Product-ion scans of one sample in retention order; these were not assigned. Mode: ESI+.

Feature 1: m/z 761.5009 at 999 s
307.264 (2) | 463.252 (1) | 535.270 (1) | 761.502 (100)

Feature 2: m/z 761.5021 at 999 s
89.060 (1) | 133.086 (1) | 307.264 (3) | 463.249 (1) | 535.272 (1) | 761.501 (100)

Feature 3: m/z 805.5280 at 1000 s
89.060 (1) | 133.086 (1) | 307.263 (3) | 507.277 (1) | 579.298 (1) | 803.513 (1) | 805.527 (100)

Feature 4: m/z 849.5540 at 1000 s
307.263 (2) | 551.304 (1) | 623.323 (1) | 849.554 (100)

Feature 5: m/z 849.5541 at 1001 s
133.086 (1) | 307.263 (2) | 551.305 (1) | 623.325 (1) | 847.538 (1) | 849.555 (100)

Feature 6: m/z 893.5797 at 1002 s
307.263 (1) | 595.330 (1) | 667.351 (1) | 891.562 (1) | 893.581 (100)

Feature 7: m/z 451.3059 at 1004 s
67.054 (2) | 133.087 (2) | 451.305 (100)

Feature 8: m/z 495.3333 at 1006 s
495.332 (100)

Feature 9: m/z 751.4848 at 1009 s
323.259 (1) | 751.484 (100)

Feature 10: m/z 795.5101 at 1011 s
133.087 (1) | 199.134 (1) | 323.259 (1) | 795.511 (100)

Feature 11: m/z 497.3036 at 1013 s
227.202 (8) | 495.331 (79) | 497.303 (100)

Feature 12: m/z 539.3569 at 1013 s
89.060 (2) | 227.201 (1) | 537.336 (1) | 537.831 (1) | 539.356 (100)

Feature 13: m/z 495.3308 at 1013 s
89.061 (2) | 227.201 (4) | 495.331 (100)

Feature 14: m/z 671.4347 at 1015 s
263.239 (1) | 337.180 (1) | 669.411 (2) | 671.434 (100)

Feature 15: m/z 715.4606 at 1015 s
343.223 (1) | 715.461 (100)

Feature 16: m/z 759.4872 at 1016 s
759.486 (100)

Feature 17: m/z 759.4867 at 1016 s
759.487 (100)

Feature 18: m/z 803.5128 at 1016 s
507.278 (1) | 579.301 (1) | 801.501 (1) | 803.513 (100)

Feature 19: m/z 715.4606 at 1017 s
715.414 (1) | 715.461 (100)

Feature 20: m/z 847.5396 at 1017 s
551.302 (1) | 845.515 (1) | 847.539 (100)

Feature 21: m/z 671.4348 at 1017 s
669.895 (1) | 671.435 (100)

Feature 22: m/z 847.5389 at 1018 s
551.307 (1) | 623.327 (1) | 845.521 (1) | 847.539 (100)

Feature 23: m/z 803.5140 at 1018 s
507.280 (1) | 801.495 (1) | 803.513 (100)

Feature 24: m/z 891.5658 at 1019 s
595.331 (1) | 889.548 (1) | 891.565 (100)

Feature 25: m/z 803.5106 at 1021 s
507.279 (1) | 803.514 (100)

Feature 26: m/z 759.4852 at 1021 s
759.488 (100)

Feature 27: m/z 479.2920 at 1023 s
89.060 (3) | 107.086 (1) | 133.087 (2) | 177.113 (1) | 279.234 (2) | 323.260 (3) | 324.262 (1) | 479.291 (100)

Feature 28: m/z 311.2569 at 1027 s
309.228 (2) | 311.258 (100)

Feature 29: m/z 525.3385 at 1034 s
124.089 (3) | 133.088 (3) | 309.281 (5) | 523.320 (76) | 523.821 (60) | 525.339 (100)

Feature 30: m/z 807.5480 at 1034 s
805.526 (20) | 807.548 (100)

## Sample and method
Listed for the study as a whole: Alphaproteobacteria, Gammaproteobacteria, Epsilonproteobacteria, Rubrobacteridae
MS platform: maXis
Material: bacterial cells
Extract: acetone extract of biomass
Method: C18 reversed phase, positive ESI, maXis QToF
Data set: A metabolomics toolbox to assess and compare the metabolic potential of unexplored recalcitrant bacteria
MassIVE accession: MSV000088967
